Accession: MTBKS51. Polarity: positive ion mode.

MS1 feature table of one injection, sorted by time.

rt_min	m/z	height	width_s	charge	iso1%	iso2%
16.58	671.543	8.9e1	5	-	-	-
16.58	505.428	8.6e1	16	-	-	-
16.58	459.339	8.3e1	9	-	-	-
16.58	515.409	7.8e1	6	-	-	-
16.58	668.564	7.7e1	6	-	-	-
16.58	540.432	7.3e1	7	-	-	-
16.58	446.332	6.6e1	10	-	-	-
16.58	688.642	6.2e1	12	-	-	-
16.58	615.146	6.1e1	7	-	-	-
16.58	399.296	6.1e1	6	-	-	-
16.58	448.372	5.1e1	6	-	-	-
16.58	758.595	4.5e1	8	-	-	-
16.59	614.168	1.3e2	3	-	-	-
16.59	530.425	1.3e2	8	-	-	-
16.59	543.429	1.1e2	4	-	-	-
16.59	527.416	1.1e2	8	-	-	-
16.59	512.494	9.5e1	4	-	-	-
16.59	366.307	8.7e1	12	-	-	-
16.59	638.634	8.1e1	8	-	-	-
16.59	478.409	7.9e1	6	-	-	-
16.59	462.384	6.5e1	8	-	-	-
16.59	511.384	5.1e1	6	-	-	-
16.59	514.513	3.9e1	2	-	-	-
16.60	481.424	9.7e1	4	-	-	-
16.60	507.440	9.4e1	5	-	-	-
16.60	616.454	8.6e1	9	-	-	-
16.60	746.536	8.4e1	5	-	-	-
16.60	397.326	7.4e1	14	-	-	-
16.60	429.301	6.1e1	8	-	-	-
16.60	699.564	6.0e1	5	-	-	-
16.60	729.579	5.9e1	11	-	-	-
16.60	394.333	5.9e1	7	-	-	-
16.61	572.428	1.5e2	5	-	-	-
16.61	601.486	1.1e2	5	-	-	-
16.61	558.460	9.4e1	5	-	-	-
16.61	623.585	7.9e1	5	-	-	-
16.61	672.502	6.1e1	8	-	-	-
16.61	637.622	6.0e1	4	-	-	-
16.61	408.346	5.7e1	4	-	-	-
16.61	460.368	4.7e1	5	-	-	-
16.61	403.287	4.7e1	3	-	-	-
16.61	787.261	4.4e1	4	-	-	-
16.61	556.565	4.2e1	8	-	-	-
16.62	452.391	1.1e2	7	-	-	-
16.62	523.470	1.0e2	6	-	-	-
16.62	579.541	1.0e2	5	-	-	-
16.62	569.567	5.3e1	7	-	-	-
16.62	898.734	4.6e1	5	-	-	-
16.62	434.349	4.4e1	7	-	-	-
16.62	593.554	1.2e2	10	-	-	-
16.62	616.556	1.1e2	5	-	-	-
16.62	492.423	1.1e2	3	-	-	-
16.62	459.331	1.1e2	5	-	-	-
16.62	559.468	9.5e1	4	-	-	-
16.62	477.398	9.2e1	11	-	-	-
16.62	502.411	8.3e1	10	-	-	-
16.62	490.415	7.6e1	5	-	-	-
16.62	555.430	7.1e1	4	-	-	-
16.62	146.981	6.4e1	27	-	-	-
16.62	609.492	5.8e1	8	-	-	-
16.62	417.302	4.3e1	6	-	-	-
16.62	788.274	4.2e1	3	-	-	-
16.63	560.483	1.1e2	4	-	-	-
16.63	533.460	8.9e1	14	-	-	-
16.63	788.581	7.4e1	9	-	-	-
16.63	624.502	5.3e1	4	-	-	-
16.63	381.312	4.9e1	8	-	-	-
16.63	385.276	4.6e1	6	-	-	-
16.64	508.461	1.5e2	20	-	-	-
16.64	571.455	1.4e2	24	-	-	-
16.64	554.541	1.4e2	7	-	-	-
16.64	634.600	1.2e2	4	-	-	-
16.64	486.376	8.8e1	3	-	-	-
16.64	471.352	6.5e1	9	-	-	-
16.64	516.416	6.3e1	6	-	-	-
16.64	457.334	5.8e1	11	-	-	-
16.64	718.683	4.7e1	5	-	-	-
16.64	876.632	4.4e1	2	-	-	-
16.64	444.338	3.9e1	5	-	-	-
16.65	626.523	1.1e2	6	-	-	-
16.65	437.368	9.7e1	9	-	-	-
16.65	540.520	9.3e1	4	-	-	-
16.65	660.617	8.7e1	12	-	-	-
16.65	658.600	7.4e1	8	-	-	-
16.65	433.339	5.9e1	19	-	-	-
16.65	354.275	4.9e1	3	-	-	-
16.66	481.417	1.1e2	9	-	-	-
16.66	674.622	8.3e1	4	-	-	-
16.66	402.280	5.1e1	22	-	-	-
16.66	710.614	5.0e1	4	-	-	-
16.66	688.495	4.2e1	4	-	-	-
16.67	658.487	1.2e2	6	-	-	-
16.67	509.459	1.0e2	4	-	-	-
16.67	261.144	9.4e1	5	-	-	-
16.67	567.544	9.3e1	17	-	-	-
16.67	610.602	9.2e1	4	-	-	-
16.67	475.374	8.7e1	14	-	-	-
16.67	422.337	8.5e1	4	-	-	-
16.67	501.383	8.2e1	5	-	-	-
16.67	449.371	8.1e1	3	-	-	-
16.67	533.348	6.5e1	7	-	-	-
16.67	407.327	5.5e1	9	-	-	-
16.67	619.410	5.4e1	5	-	-	-
16.68	379.292	1.2e2	6	-	-	-
16.68	591.534	1.0e2	5	-	-	-
16.68	598.499	1.0e2	3	-	-	-
16.68	577.526	1.0e2	6	-	-	-
16.68	463.382	9.5e1	18	-	-	-
16.68	429.231	9.2e1	3	-	-	-
16.68	664.646	8.6e1	5	-	-	-
16.68	655.538	7.3e1	6	-	-	-
16.68	453.386	6.9e1	3	-	-	-
16.68	502.402	6.8e1	7	-	-	-
16.68	690.657	6.1e1	10	-	-	-
16.68	313.226	6.1e1	9	-	-	-
16.68	617.456	1.0e2	6	-	-	-
16.68	633.583	7.4e1	6	-	-	-
16.68	497.463	7.0e1	15	-	-	-
16.68	663.442	6.5e1	10	-	-	-
16.68	462.388	5.6e1	5	-	-	-
16.68	381.307	5.5e1	5	-	-	-
16.68	793.531	5.0e1	10	-	-	-
16.68	644.455	4.3e1	4	-	-	-
16.69	504.426	9.8e1	10	-	-	-
16.69	751.485	7.5e1	4	-	-	-
16.69	439.379	7.4e1	10	-	-	-
16.69	575.411	7.4e1	8	-	-	-
16.70	496.456	1.3e2	3	-	-	-
16.70	495.438	9.6e1	8	-	-	-
16.70	533.464	8.4e1	4	-	-	-
16.70	476.391	7.1e1	4	-	-	-
16.70	217.103	6.8e1	33	-	-	-
16.70	554.440	6.2e1	3	-	-	-
16.70	716.527	5.9e1	5	-	-	-
16.70	706.481	4.0e1	3	-	-	-
16.71	532.464	1.0e2	9	-	-	-
16.71	553.517	9.3e1	4	-	-	-
16.71	467.409	8.7e1	6	-	-	-
16.71	490.406	8.6e1	3	-	-	-
16.71	619.573	8.6e1	5	-	-	-
16.71	627.516	8.5e1	7	-	-	-
16.71	643.525	8.4e1	4	-	-	-
16.71	435.354	7.7e1	11	-	-	-
16.71	486.375	7.4e1	4	-	-	-
16.71	597.592	6.6e1	5	-	-	-
16.71	577.368	6.0e1	4	-	-	-
16.71	471.359	5.9e1	8	-	-	-
16.71	500.390	5.6e1	3	-	-	-
16.71	474.375	5.5e1	4	-	-	-
16.71	405.307	5.5e1	7	-	-	-
16.72	410.339	1.3e2	26	-	-	-
16.72	598.511	1.0e2	7	-	-	-
16.72	415.288	9.9e1	12	-	-	-
16.72	700.529	9.6e1	3	-	-	-
16.72	525.489	9.0e1	4	-	-	-
16.72	479.411	8.8e1	7	-	-	-
16.72	411.348	6.1e1	9	-	-	-
16.72	448.373	5.7e1	5	-	-	-
16.73	565.509	1.4e2	7	-	-	-
16.73	568.455	1.4e2	6	-	-	-
16.73	648.597	1.2e2	4	-	-	-
16.73	478.417	9.2e1	8	-	-	-
16.73	539.513	9.0e1	6	-	-	-
16.73	676.634	9.0e1	14	-	-	-
16.73	585.477	8.4e1	6	-	-	-
16.73	380.316	7.0e1	4	-	-	-
16.73	313.231	6.9e1	3	-	-	-
16.73	367.297	6.4e1	26	-	-	-
16.73	584.582	5.0e1	7	-	-	-
16.73	335.270	1.2e2	19	-	-	-
16.73	704.658	6.7e1	21	-	-	-
16.73	682.595	5.7e1	7	-	-	-
16.74	542.417	1.3e2	6	-	-	-
16.74	551.504	1.2e2	6	-	-	-
16.74	642.551	1.0e2	4	-	-	-
16.74	621.580	9.7e1	7	-	-	-
16.74	659.505	9.3e1	7	-	-	-
16.74	273.163	8.9e1	19	-	-	-
16.74	527.417	8.0e1	3	-	-	-
16.74	678.654	7.7e1	12	-	-	-
16.74	540.425	7.5e1	7	-	-	-
16.75	698.589	9.4e1	7	-	-	-
16.75	543.421	9.2e1	3	-	-	-
16.75	664.636	8.2e1	4	-	-	-
16.75	448.360	7.4e1	11	-	-	-
16.75	377.295	5.9e1	11	-	-	-
16.75	567.436	5.3e1	6	-	-	-
16.75	352.294	5.2e1	10	-	-	-
16.75	630.455	5.1e1	7	-	-	-
16.75	355.288	4.2e1	6	-	-	-
16.76	596.579	1.4e2	12	-	-	-
16.76	602.538	1.3e2	14	-	-	-
16.76	581.558	1.1e2	5	-	-	-
16.76	558.469	1.0e2	6	-	-	-
16.76	674.624	9.5e1	8	1	45	-
16.76	631.562	9.4e1	4	-	-	-
16.76	575.502	8.4e1	9	-	-	-
16.76	651.639	5.9e1	5	-	-	-
16.76	354.284	4.9e1	7	-	-	-
16.76	772.555	4.5e1	6	-	-	-
